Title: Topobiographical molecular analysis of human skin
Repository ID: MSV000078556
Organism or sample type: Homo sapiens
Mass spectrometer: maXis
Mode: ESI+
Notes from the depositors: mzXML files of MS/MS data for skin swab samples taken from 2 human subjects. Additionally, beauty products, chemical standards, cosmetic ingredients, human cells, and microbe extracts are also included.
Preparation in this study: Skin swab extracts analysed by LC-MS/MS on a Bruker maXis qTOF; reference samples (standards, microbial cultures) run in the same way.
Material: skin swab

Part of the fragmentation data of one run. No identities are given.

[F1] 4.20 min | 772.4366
107.0501 37
127.0777 37
130.0681 39
131.0855 54
137.0624 60
155.0750 56
173.0812 54
200.1048 40
323.1735 66
347.1916 40
433.2064 61
434.2052 70
521.3157 46
549.4499 54
584.1494 46
588.6176 41
649.3073 89
650.3166 100
651.3063 60
755.3728 84
756.3799 71
757.3601 49

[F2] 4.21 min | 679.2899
105.0695 9
107.0578 9
169.1020 9
221.0694 9
232.0981 12
248.1387 9
297.2035 10
304.1661 9
320.1847 9
323.6774 10
325.1206 9
337.1034 58
338.1179 23
353.7168 12
365.1353 100
366.1378 32
407.2375 11
471.2409 13
521.1644 11
575.3308 13
583.8467 10
634.3763 9

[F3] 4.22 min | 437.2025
119.0853 27
129.0709 28
135.0134 29
147.0477 24
160.1179 23
161.1007 24
184.1182 24
185.0745 25
193.0860 32
201.1056 24
233.1504 24
235.1311 30
236.1369 25
251.1300 44
282.0832 29
292.1907 24
318.1280 34
377.1550 100
378.1608 24
434.2626 34
435.2333 48
435.2744 88

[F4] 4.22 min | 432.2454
125.0933 15
132.0905 11
142.0809 7
208.0779 7
223.1707 7
226.9979 7
227.1288 93
228.1333 10
235.1322 25
236.1340 10
239.1258 12
245.1387 100
246.1401 25
247.1380 11
295.1544 27
296.1592 9
377.2310 8
397.2227 19
398.2272 8
415.2326 50
416.2361 17
432.2473 9

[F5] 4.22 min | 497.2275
131.0824 6
135.0781 5
163.0422 5
175.0224 6
179.0516 5
203.0690 6
239.1237 6
259.0936 100
260.1017 11
261.1103 38
262.1118 5
269.1278 5
301.1808 5
319.1537 5
340.0706 5
358.1469 6
389.2556 5
437.1782 12
445.3124 7
459.2666 6
477.2206 6
495.2223 8

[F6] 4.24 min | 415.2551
91.0532 27
100.0796 26
125.0962 62
135.0803 28
143.0946 32
167.1072 27
171.0999 100
187.0952 26
189.1132 45
195.1322 27
197.1399 26
209.0596 28
211.1346 26
221.0784 37
227.1263 53
255.0873 29
290.1244 30
296.0996 30
377.2330 30
387.1386 28
397.2217 82
403.1827 28

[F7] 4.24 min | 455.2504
195.0683 4
210.0501 3
211.0796 4
239.0885 6
239.1259 100
240.1278 11
267.1260 5
278.1198 3
301.1565 3
409.1954 4
453.2731 3

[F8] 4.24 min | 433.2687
125.0956 12
159.0754 6
171.1015 14
183.1400 4
189.1136 8
199.1313 12
211.1379 4
215.1059 6
217.1445 11
227.1280 73
228.1325 9
239.1256 18
245.1378 100
246.1372 21
247.1464 8
326.1754 5
385.2331 5
397.2249 22
398.2313 9
415.2310 54
416.2401 18
431.2139 4

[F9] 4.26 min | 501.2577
109.0710 12
131.0869 13
132.0859 13
168.1053 13
201.0340 14
209.1232 13
229.0937 12
239.1206 26
240.1240 12
251.2024 13
261.1084 100
262.1146 22
267.1621 20
283.1451 14
290.1041 13
301.1047 14
333.1393 15
411.8607 14
465.2919 13
486.2396 14
499.2375 18
499.2791 28

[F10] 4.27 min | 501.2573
127.0750 12
152.0795 9
170.1923 9
180.0747 8
181.0445 9
181.1275 8
226.0582 8
230.1965 8
245.1444 9
261.1096 100
262.0026 10
262.1146 14
263.1162 14
333.1756 9
342.1232 9
371.2773 10
375.1223 11
384.9483 11
395.4824 10
439.1573 11
447.2866 10
499.2875 9

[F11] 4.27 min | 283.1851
94.0699 3
107.0497 100
107.0833 4
108.0536 8
109.1001 3
111.0799 3
121.0689 4
133.0648 8
143.1089 4
147.0818 9
149.0590 5
151.0783 4
153.1264 4
157.8790 3
189.1273 15
190.1344 6
197.1204 3
245.1476 4
249.0358 4
272.1273 5
277.0630 4
281.1373 8

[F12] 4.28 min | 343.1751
97.0636 5
105.0331 22
105.0694 5
107.0495 5
107.0850 5
111.0799 5
123.0802 4
157.0581 4
163.0752 100
164.0780 7
167.1117 7
176.0101 5
180.1147 5
187.1088 5
189.0776 5
236.1047 4
247.1660 6
260.1264 5
280.1495 5
293.2112 8
295.1893 6
326.2322 13

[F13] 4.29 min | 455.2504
110.9752 66
141.0612 68
167.0758 63
195.1044 66
227.1238 68
248.1267 61
257.0888 95
267.1125 95
281.1389 58
299.1483 58
352.2523 63
355.1167 66
357.1392 68
362.2413 63
383.1700 82
417.0178 58
417.1356 61
423.2739 61
434.0762 61
439.1574 68
439.2324 66
453.2121 100

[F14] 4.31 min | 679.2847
145.0972 10
145.8094 7
149.0968 11
151.1125 10
209.1433 7
231.1267 7
264.1569 7
277.8280 8
337.1034 52
337.1604 9
338.1060 14
343.2090 8
365.1340 100
365.1954 8
366.1404 21
367.1404 7
432.3048 7
465.2944 8
482.9276 8
625.5925 8
630.0864 7
639.3754 8

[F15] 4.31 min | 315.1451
105.0327 39
105.0592 7
121.1065 8
127.0794 8
139.1172 8
149.0604 100
150.0601 13
153.0890 7
157.0932 7
163.1031 7
167.1040 7
170.1196 7
177.1278 9
183.0378 8
200.1581 8
214.0719 8
217.1111 9
235.1721 7
278.2193 8
293.1125 7
297.1569 8
313.2045 12

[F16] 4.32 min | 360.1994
105.0335 29
128.1081 5
153.0890 5
159.0353 5
163.0751 100
164.0777 16
170.1170 5
184.1532 6
206.1035 5
209.0829 5
221.1237 5
233.0673 5
240.1302 6
241.1388 5
251.1615 6
261.1054 5
270.0876 7
293.1363 6
315.3147 6
327.1817 5
342.1527 6
345.2048 6

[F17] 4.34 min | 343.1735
97.0652 6
105.0338 71
106.0364 9
107.0865 10
131.0891 6
137.0960 7
144.0786 6
163.0751 100
171.1026 6
182.0572 6
183.0699 7
193.1236 6
201.0762 9
210.1134 7
211.1343 8
289.1880 7
293.2103 21
295.1925 7
324.2247 9
327.1907 8
327.2161 8
341.1932 6

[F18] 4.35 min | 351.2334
96.0901 39
117.0573 44
123.0856 40
126.0883 39
144.0637 46
151.1075 39
160.9946 40
161.0627 40
167.1039 44
177.0589 39
178.9769 39
181.0417 39
199.0989 40
200.0849 39
235.1004 47
251.1286 61
267.0928 68
314.2209 39
335.2292 39
337.1761 42
349.1635 81
349.1983 100

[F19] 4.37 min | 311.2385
99.0812 10
121.1017 13
125.0962 21
135.1149 11
139.1117 38
147.1149 14
149.1322 10
151.1164 21
152.1261 13
155.1064 26
173.0941 16
195.1394 12
265.0933 23
265.1207 15
273.1845 15
275.2028 36
277.2131 12
291.1563 15
291.1938 36
293.2103 100
294.2131 26
309.2061 14

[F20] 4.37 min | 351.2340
105.0327 38
124.1224 39
134.1045 39
149.0687 39
151.0997 39
155.1104 36
155.9858 36
168.0408 46
185.0798 36
212.9881 41
232.1737 34
267.1058 34
267.1578 71
271.1604 36
285.1134 36
294.0185 38
301.2012 39
307.1611 38
332.1745 38
335.1127 36
349.1522 59
349.1992 100

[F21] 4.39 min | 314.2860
105.0354 15
106.0663 7
125.0612 9
125.1346 8
129.0898 12
130.8684 7
133.1001 7
149.0591 100
150.0639 20
152.1162 8
169.0863 9
171.1081 11
217.1198 13
233.1320 8
235.1644 8
248.2357 10
264.1115 7
273.1548 8
278.2488 31
279.2463 12
286.2392 8
295.2233 11

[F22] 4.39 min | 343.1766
105.0337 41
106.0449 7
128.0698 6
131.0891 6
151.0718 6
151.1075 7
161.1233 7
161.1611 6
163.0743 100
164.0763 11
167.1072 11
171.1013 6
185.1176 7
191.0967 6
249.1831 9
261.1778 6
291.1933 7
291.2208 10
293.2119 11
310.2157 6
311.1760 7
325.1598 9

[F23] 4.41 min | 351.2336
154.0647 34
155.1055 28
159.9694 28
161.1056 27
168.0743 31
174.0371 27
177.0086 31
183.0215 28
197.0449 30
203.1085 31
243.0909 34
251.1140 35
254.0972 35
257.1868 28
279.1285 28
307.2390 31
315.1979 34
321.2241 36
331.2365 31
334.2433 32
349.1532 41
349.1971 100

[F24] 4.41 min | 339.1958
92.0558 6
107.0844 6
122.0861 6
141.0918 6
149.0225 5
161.0551 6
168.1027 6
171.1048 10
179.0620 6
193.1539 6
209.1489 5
213.1621 7
249.1833 6
262.0635 6
266.0960 6
268.2150 5
277.1774 7
278.0798 6
295.0866 6
306.1908 6
337.1040 100
337.1912 12

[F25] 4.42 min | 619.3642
98.9734 31
142.9804 29
163.9395 34
177.1197 29
183.1265 31
185.0419 31
214.1242 36
221.1375 55
245.1071 29
266.2583 31
332.9468 30
403.0468 32
417.2774 32
457.2659 100
458.2845 34
459.2535 41
465.7618 34
474.5310 37
492.6544 33
516.3047 30
617.3206 45
617.3721 67

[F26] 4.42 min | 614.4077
111.0799 8
130.9958 8
161.0980 15
163.0588 20
194.8628 10
195.1404 8
197.1426 9
236.2482 9
237.0281 10
255.2319 100
256.2326 27
257.2339 15
261.1072 9
273.2422 32
293.8412 8
300.1875 8
310.1912 9
325.2172 8
391.1799 9
450.7666 8
469.1623 9
612.3292 12

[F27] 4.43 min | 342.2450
95.0878 9
105.0331 93
106.0376 23
128.0676 9
137.0959 9
163.0753 100
165.1306 11
170.1144 10
172.1067 9
189.1109 14
209.0656 11
245.0754 10
249.1793 29
250.1870 11
251.2118 9
255.0967 11
261.1310 10
265.2211 9
290.1243 10
308.0866 9
315.0780 10
325.1589 10

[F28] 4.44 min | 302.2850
106.0684 11
109.1027 9
123.1137 5
165.1638 5
178.8253 5
195.1320 5
200.0877 5
200.2006 6
206.0875 5
214.0776 5
236.2351 21
237.2393 11
248.2498 5
254.2462 5
264.2310 12
265.2372 6
266.2471 100
267.2505 34
274.1349 6
283.1927 5
284.2581 17
285.1920 10

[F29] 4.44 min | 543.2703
151.1100 50
157.1003 100
166.0748 54
179.0807 59
183.1031 52
201.1269 57
248.0764 52
253.0682 52
261.1132 91
337.1076 67
342.1782 61
367.1583 67
385.1665 65
422.2432 59
434.1959 52
437.1883 52
480.4739 50
491.2959 57
498.4918 54
507.9991 91
541.2213 76
541.2664 74

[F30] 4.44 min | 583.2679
102.0685 26
153.0987 27
168.1045 42
177.1147 54
199.1258 32
221.1433 28
222.1468 27
239.1204 27
258.1544 28
261.7900 26
267.1565 35
279.8333 29
344.8758 26
365.1345 100
377.1658 27
397.7392 28
430.4585 29
451.2720 28
459.0702 33
523.2081 31
526.3514 28
581.3586 43

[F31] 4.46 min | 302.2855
105.0336 7
110.0637 7
115.0417 6
141.9954 6
149.0904 6
157.1003 6
165.1178 6
165.1638 6
210.0326 8
214.1008 6
220.9895 6
225.1576 6
231.0690 7
234.2144 6
236.2439 22
237.0770 6
266.1868 6
266.2480 100
267.2480 15
284.2552 10
300.2218 6
302.2856 7

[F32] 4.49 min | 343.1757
105.0021 6
105.0337 54
107.0412 6
109.0647 5
125.0834 6
126.0995 6
132.9740 7
161.0627 7
163.0750 100
164.0779 31
165.0897 6
185.0391 6
189.0583 6
194.1223 6
226.2171 32
244.0901 7
263.1945 7
281.0986 6
293.2161 7
299.1857 6
309.2098 7
341.2318 6

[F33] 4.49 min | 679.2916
156.1124 8
158.0963 9
215.1145 9
235.1321 8
241.1200 8
258.0458 9
289.1530 10
335.1835 14
337.1055 52
338.1117 29
351.2076 10
365.1369 100
366.1394 33
389.2551 8
391.2623 8
466.7835 8
472.2552 9
528.8129 9
541.2537 9
578.3099 8
641.3336 8
663.7547 11

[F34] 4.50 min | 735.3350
168.1051 61
177.1108 89
221.1373 98
232.0735 61
300.2045 61
310.3836 67
320.1913 100
365.1492 87
421.2426 85
438.8568 61
456.5131 70
497.2413 65
518.2715 85
566.0957 63
613.0234 65
660.3983 63
663.1194 83
678.4241 63
691.3068 63
692.3079 63
714.3049 74
731.3297 76

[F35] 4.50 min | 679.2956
105.0326 7
115.0523 7
123.0811 7
139.0796 8
181.0951 7
183.1191 7
193.0737 7
193.1140 11
287.1648 9
300.1701 8
305.1756 8
327.2101 9
337.1051 51
341.7074 7
363.1959 7
365.1335 100
366.1396 27
388.0124 8
407.1826 8
434.2744 8
453.2096 7
542.6282 10

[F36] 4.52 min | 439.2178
116.0376 44
132.1132 44
135.0802 58
143.0897 49
155.1078 49
188.1026 56
192.9273 47
199.1437 53
225.0635 56
235.1765 44
237.0433 49
255.1314 44
263.1622 79
265.1950 60
370.1895 49
374.1250 47
386.2675 49
403.6615 47
404.2649 49
405.1890 51
424.1737 47
436.2717 100

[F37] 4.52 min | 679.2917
97.0651 10
114.9372 10
157.0828 10
168.1077 11
169.0862 12
195.0458 10
209.1517 10
302.2371 10
314.1009 11
323.8593 11
335.2180 11
337.1033 94
338.1074 50
339.1796 14
365.1345 100
366.1381 41
516.8014 11
529.6773 11
546.7955 12
584.0043 13
666.8368 10
675.2428 11

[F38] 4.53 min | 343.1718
105.0337 52
106.0351 6
113.0605 5
117.0659 5
123.0458 6
156.1273 5
163.0759 100
164.0796 20
165.0777 7
171.1018 6
192.1079 5
235.1322 5
256.0406 7
256.1487 5
258.0872 6
295.1172 5
301.2942 5
309.0643 6
311.0916 5
332.1924 7
341.1893 9
341.2531 6

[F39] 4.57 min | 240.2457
105.0337 45
106.0370 21
109.1021 10
113.0585 12
148.9716 10
153.0914 13
154.9990 11
157.0181 10
160.0725 12
163.0740 100
163.1107 9
164.0784 27
167.0423 10
181.1156 11
183.1726 14
195.0571 10
197.0394 11
198.0818 10
199.1186 10
201.1016 10
218.1259 10
219.1932 10

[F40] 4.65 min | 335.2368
91.0513 45
96.0414 39
121.0995 43
149.0593 100
165.0974 45
171.0363 45
200.9831 52
208.1179 43
213.1680 39
222.9656 39
232.0888 45
251.1613 39
256.0153 43
275.0476 41
277.0993 39
285.8794 52
301.0977 39
305.1321 45
312.0781 43
316.2809 79
317.1699 39
319.2920 46

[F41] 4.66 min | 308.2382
105.0716 47
107.0865 49
135.9946 53
139.0375 49
143.0737 45
149.1342 47
155.0807 45
163.0396 45
163.1437 57
172.0780 45
185.0527 47
199.0933 47
209.1432 49
231.1689 49
240.1609 51
262.1924 47
273.1815 47
274.9817 49
275.2012 55
289.1797 59
291.1928 100
297.1464 55

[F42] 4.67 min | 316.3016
95.0889 7
105.0327 37
105.0694 7
106.0397 13
109.1021 10
119.0883 7
133.1024 7
149.0602 100
150.0622 24
166.1337 7
183.0969 7
191.1034 7
210.1220 7
233.0409 7
250.2547 18
262.2310 7
279.2028 7
279.2615 7
280.1993 12
280.2646 22
281.2631 15
298.2733 19

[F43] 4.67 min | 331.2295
97.1030 10
105.0342 17
107.0842 5
119.0883 5
125.0951 31
136.0851 6
143.1051 14
149.0594 100
150.0626 8
153.0896 6
171.1014 66
172.1055 8
189.1125 37
190.1181 11
211.1469 5
231.1416 6
277.2153 8
279.1978 5
295.1876 10
295.2308 11
311.2286 5
313.2002 7

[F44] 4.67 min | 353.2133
103.9412 31
105.0694 36
109.0647 45
125.9923 30
145.0995 31
152.0990 36
193.0849 30
198.1153 31
203.1092 36
209.1202 34
210.0672 31
210.1249 30
211.0713 36
235.1736 39
271.1112 38
277.2118 33
289.1733 30
313.0518 31
319.1889 41
325.1669 36
333.1982 39
351.2115 100

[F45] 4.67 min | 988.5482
107.0853 46
111.0432 70
134.1068 49
155.0697 54
159.0829 42
173.0816 73
199.0849 51
217.1073 81
218.1171 42
261.1291 66
359.1747 46
433.2062 66
503.3256 42
543.2422 66
689.3040 100
755.3779 46
821.2640 44
865.4130 54
866.4210 54
905.3978 78
939.2182 47
971.4836 86

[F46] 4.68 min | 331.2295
97.1014 7
105.0336 20
107.0858 8
125.0961 31
126.1018 6
143.1056 13
144.1082 6
147.1184 5
149.0591 100
153.0898 9
171.1026 86
173.1203 5
189.1123 55
190.1152 11
277.2146 6
279.1957 20
280.1985 6
295.1908 9
297.2035 7
297.2459 6
313.2000 16
317.6633 6

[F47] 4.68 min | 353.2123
107.0845 89
109.0751 49
131.0914 45
132.0859 45
137.1006 53
149.1027 47
150.1071 45
166.0005 49
182.9705 49
189.1186 45
204.1044 62
230.0366 45
237.0924 47
238.1069 45
241.1974 49
257.0950 53
273.1416 53
292.8401 47
301.1115 47
333.1936 72
334.2359 100
351.2117 72

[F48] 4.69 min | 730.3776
111.0439 26
120.0449 11
127.0742 17
129.0700 15
155.0676 38
219.0757 63
237.1047 12
263.1032 26
281.1136 19
281.1454 12
345.1566 16
389.1782 14
417.8991 13
433.2037 17
443.7777 16
497.2180 17
539.2706 18
543.2264 13
561.5872 12
713.3127 100
714.3106 40
716.9765 12

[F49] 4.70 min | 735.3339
155.0708 54
159.1155 54
168.0976 56
175.1183 75
201.1552 56
303.6667 54
365.1388 88
369.1233 83
391.2056 63
398.2352 71
406.2307 63
419.2484 54
432.4866 58
487.2674 63
487.3025 63
543.2371 94
550.3307 58
633.3947 63
643.2863 63
669.0729 58
691.3031 100
716.3378 73

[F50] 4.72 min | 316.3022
105.0332 11
149.0605 22
197.1884 6
250.2512 27
262.2532 5
263.2352 4
280.2635 100
281.2659 23
282.2698 4
298.2758 9
299.2755 4

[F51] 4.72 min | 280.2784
105.0632 52
110.0491 50
117.0681 48
135.0802 46
153.1307 42
166.1337 50
186.0874 42
190.0932 58
190.1563 44
215.1116 54
233.2291 40
238.1007 46
243.2056 46
247.1221 54
248.2348 46
250.2451 48
260.2320 46
263.2301 44
265.1443 76
272.7671 58
278.1771 100
278.2458 80

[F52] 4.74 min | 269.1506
99.0842 26
110.9751 28
121.1038 24
125.0922 26
127.0592 24
133.0909 25
135.1172 26
139.0374 25
139.1148 25
155.1054 29
167.0649 57
187.1276 35
208.1436 25
213.1795 26
221.0605 26
226.0806 25
231.0932 27
237.1107 31
247.1158 33
248.1201 27
256.1107 26
267.1545 100

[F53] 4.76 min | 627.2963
132.9740 73
137.1331 73
155.0732 73
171.0700 79
197.0504 82
203.0319 88
207.1408 70
210.1162 85
211.0597 73
213.0953 88
240.0930 73
281.1068 79
283.0455 79
337.1195 79
349.1772 76
419.9134 100
458.2908 79
471.7023 76
473.1740 73
486.3020 88
525.3345 79
607.2966 76

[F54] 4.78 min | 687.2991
91.0608 97
142.0713 78
161.9952 78
207.1981 81
209.1374 78
246.1541 91
272.1599 84
345.1639 84
361.0991 81
365.1305 75
370.2127 84
398.1438 75
449.2649 100
502.1442 97
521.3318 87
540.4631 91
597.3664 81
632.4290 78
649.2983 100
668.3939 81
671.7292 87
685.3439 87

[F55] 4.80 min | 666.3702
111.0450 12
113.0579 4
127.0748 6
155.0706 78
156.0741 6
173.0812 10
217.1081 10
261.1313 3
344.1303 13
649.3067 100
650.3094 36
651.3099 11

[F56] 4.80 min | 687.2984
103.0775 72
119.0862 78
130.0826 64
147.0798 64
159.1105 64
167.1065 100
170.0522 72
184.0722 67
195.1182 67
197.0952 67
228.1496 67
239.0836 69
257.1588 67
289.1768 64
316.1872 67
340.0740 69
365.2065 72
365.2370 75
418.2732 67
455.9444 72
504.3165 78
507.7965 67

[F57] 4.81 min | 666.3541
111.0454 11
112.0472 8
113.0589 4
123.0459 4
127.0743 8
147.0776 4
155.0693 47
156.0721 4
157.0771 6
173.0800 17
199.0945 4
217.1083 11
218.1153 4
321.2051 4
344.1268 5
353.2305 4
408.2249 4
457.2318 4
468.2283 4
649.3076 100
650.3097 31
651.3168 8

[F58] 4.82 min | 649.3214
101.0600 21
111.0432 29
113.0597 19
137.0603 11
155.0714 42
171.1247 9
173.0786 13
199.0934 11
209.1346 10
217.1083 17
305.1811 10
308.2018 9
313.8510 9
335.2189 20
336.2184 15
337.1046 100
338.1042 12
467.2244 15
606.2838 10
646.3308 9
646.3662 10
647.3902 10

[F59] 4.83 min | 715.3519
97.0613 59
107.0865 91
111.0463 57
131.0841 80
213.1129 57
250.1540 59
254.1259 59
275.1400 57
280.1561 57
299.1400 68
399.1443 61
407.9115 57
428.1227 61
440.7169 68
495.2839 57
515.7311 61
524.6605 68
534.9948 100
607.3559 64
695.3397 98
697.3600 73
712.3688 91

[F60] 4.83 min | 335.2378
100.0756 28
105.0327 30
141.0942 28
149.0587 100
160.9769 32
175.9019 30
184.1046 28
198.1210 33
215.0738 28
218.1200 28
219.1020 30
225.1114 29
263.0366 28
266.1545 30
280.0429 29
283.1393 33
296.0472 29
298.2821 29
302.1199 35
311.1515 29
317.2837 32
333.1986 73

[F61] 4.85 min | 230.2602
85.9914 17
96.9594 17
105.0338 17
106.0377 16
128.9489 16
135.1192 16
149.0592 100
149.1316 16
150.0594 29
151.1465 16
155.0585 19
175.1196 16
178.9983 16
185.1015 21
187.1631 16
196.1055 19
196.1445 21
206.0721 16
208.9248 19
212.2374 48
213.1390 16
213.2467 19

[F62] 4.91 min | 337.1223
107.0845 34
131.0870 39
160.9972 32
171.0338 31
179.1128 31
195.0989 39
206.1207 32
221.1554 35
223.1053 26
227.0582 31
234.0104 31
247.2443 37
277.2153 35
303.1653 32
304.1418 32
304.3430 31
311.0535 31
318.1705 39
323.1088 31
326.1396 37
335.2228 100

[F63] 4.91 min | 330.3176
92.0616 9
94.0699 7
98.9887 9
105.0330 27
106.0357 7
131.0847 7
149.0604 100
150.0667 9
162.0358 9
163.0778 12
169.0761 7
193.1679 8
200.0457 9
202.1039 7
204.0875 9
279.2375 8
285.1707 10
293.2044 8
294.2813 19
295.2846 11
312.2863 8
313.1928 8
